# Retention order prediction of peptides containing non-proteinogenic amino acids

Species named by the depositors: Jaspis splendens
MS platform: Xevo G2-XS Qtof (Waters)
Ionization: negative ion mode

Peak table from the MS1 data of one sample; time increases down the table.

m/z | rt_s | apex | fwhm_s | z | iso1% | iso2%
827.490 | 440 | 2.8e2 | 1 | - | - | -
857.509 | 441 | 4.7e2 | 3 | - | - | -
119.048 | 441 | 2.8e2 | 1 | - | - | -
401.912 | 442 | 4.3e2 | 1 | - | - | -
215.167 | 442 | 3.4e2 | 1 | - | - | -
399.921 | 442 | 4.7e2 | 1 | - | - | -
119.052 | 442 | 3.2e2 | 1 | - | - | -
93.036 | 442 | 2.6e2 | 1 | - | - | -
241.078 | 443 | 6.2e2 | 1 | - | - | -
399.914 | 443 | 5.4e2 | 2 | - | - | -
311.091 | 443 | 5.0e2 | 1 | - | - | -
857.492 | 443 | 3.7e2 | 3 | 1 | 28 | 37
311.097 | 443 | 5.7e2 | 1 | - | - | -
199.136 | 443 | 5.4e2 | 1 | - | - | -
401.919 | 443 | 4.3e2 | 2 | - | - | -
828.506 | 444 | 2.9e2 | 1 | - | - | -
93.033 | 444 | 3.4e2 | 1 | - | - | -
119.051 | 444 | 3.0e2 | 1 | - | - | -
325.185 | 445 | 2.8e2 | 2 | - | - | -
241.070 | 445 | 3.2e2 | 1 | - | - | -
221.844 | 445 | 2.8e2 | 1 | - | - | -
119.050 | 446 | 4.6e2 | 1 | - | - | -
93.033 | 446 | 3.8e2 | 1 | - | - | -
215.169 | 446 | 3.1e2 | 1 | - | - | -
100.936 | 446 | 3.6e2 | 1 | - | - | -
401.923 | 446 | 3.1e2 | 1 | - | - | -
227.170 | 446 | 2.9e2 | 1 | - | - | -
219.843 | 446 | 2.8e2 | 2 | - | - | -
604.013 | 446 | 3.7e2 | 1 | - | - | -
385.001 | 446 | 3.1e2 | 1 | - | - | -
399.911 | 447 | 5.3e2 | 1 | - | - | -
93.035 | 447 | 3.1e2 | 1 | - | - | -
269.092 | 447 | 3.1e2 | 1 | - | - | -
119.052 | 447 | 3.6e2 | 3 | - | - | -
399.909 | 447 | 4.6e2 | 1 | - | - | -
399.925 | 447 | 4.2e2 | 1 | - | - | -
119.059 | 447 | 3.6e2 | 1 | - | - | -
160.842 | 447 | 3.1e2 | 0 | - | - | -
241.088 | 447 | 3.0e2 | 1 | - | - | -
269.080 | 447 | 2.7e2 | 1 | - | - | -
213.148 | 447 | 2.7e2 | 1 | - | - | -
257.817 | 447 | 2.9e2 | 1 | - | - | -
195.824 | 448 | 3.9e2 | 1 | - | - | -
215.170 | 448 | 3.7e2 | 1 | - | - | -
93.035 | 448 | 2.8e2 | 1 | - | - | -
179.040 | 448 | 4.8e2 | 1 | - | - | -
269.083 | 449 | 6.3e2 | 0 | - | - | -
213.151 | 449 | 2.9e2 | 1 | - | - | -
257.823 | 449 | 3.2e2 | 1 | - | - | -
287.088 | 449 | 3.7e2 | 1 | - | - | -
179.033 | 449 | 5.5e2 | 1 | - | - | -
100.933 | 449 | 4.1e2 | 1 | - | - | -
471.936 | 450 | 6.3e2 | 1 | - | - | -
215.166 | 450 | 4.6e2 | 1 | - | - | -
473.929 | 450 | 4.0e2 | 1 | - | - | -
399.912 | 450 | 3.3e2 | 1 | - | - | -
241.076 | 450 | 3.6e2 | 1 | - | - | -
313.101 | 450 | 4.2e2 | 2 | - | - | -
473.930 | 451 | 4.1e2 | 1 | - | - | -
329.104 | 451 | 2.7e2 | 1 | - | - | -
313.099 | 452 | 3.7e2 | 2 | - | - | -
471.932 | 452 | 4.7e2 | 1 | - | - | -
473.938 | 452 | 5.0e2 | 1 | 1 | 12 | -
227.071 | 453 | 4.7e2 | 1 | - | - | -
195.821 | 453 | 3.9e2 | 1 | - | - | -
199.815 | 453 | 3.0e2 | 1 | - | - | -
199.801 | 453 | 3.7e2 | 1 | - | - | -
215.166 | 453 | 3.5e2 | 1 | - | - | -
199.811 | 454 | 4.7e2 | 1 | - | - | -
179.041 | 454 | 6.2e2 | 0 | - | - | -
269.075 | 454 | 3.0e2 | 2 | - | - | -
313.099 | 454 | 5.1e2 | 2 | - | - | -
471.938 | 454 | 3.4e2 | 0 | - | - | -
827.490 | 454 | 5.2e2 | 1 | - | - | -
199.803 | 454 | 4.7e2 | 1 | - | - | -
213.153 | 455 | 3.6e2 | 1 | - | - | -
471.932 | 455 | 3.8e2 | 1 | - | - | -
227.071 | 455 | 4.2e2 | 2 | - | - | -
471.949 | 455 | 3.6e2 | 1 | - | - | -
329.096 | 455 | 2.7e2 | 1 | - | - | -
329.105 | 455 | 5.1e2 | 2 | - | - | -
199.805 | 455 | 6.3e2 | 1 | - | - | -
473.940 | 456 | 4.4e2 | 1 | - | - | -
473.932 | 456 | 3.4e2 | 3 | - | - | -
623.194 | 456 | 2.7e2 | 1 | - | - | -
827.513 | 456 | 4.0e2 | 2 | - | - | -
485.287 | 456 | 3.0e2 | 1 | - | - | -
269.080 | 456 | 6.1e2 | 0 | - | - | -
471.939 | 456 | 3.5e2 | 1 | - | - | -
227.073 | 456 | 5.2e2 | 1 | - | - | -
213.154 | 456 | 2.7e2 | 1 | - | - | -
245.081 | 457 | 3.8e2 | 0 | - | - | -
313.097 | 457 | 2.9e2 | 2 | - | - | -
269.086 | 457 | 5.4e2 | 1 | - | - | -
236.106 | 458 | 4.1e2 | 1 | - | - | -
287.095 | 458 | 3.5e2 | 1 | - | - | -
215.165 | 458 | 2.9e2 | 1 | - | - | -
269.082 | 459 | 2.7e2 | 1 | - | - | -
828.485 | 459 | 4.3e2 | 0 | - | - | -
116.933 | 459 | 5.9e2 | 1 | - | - | -
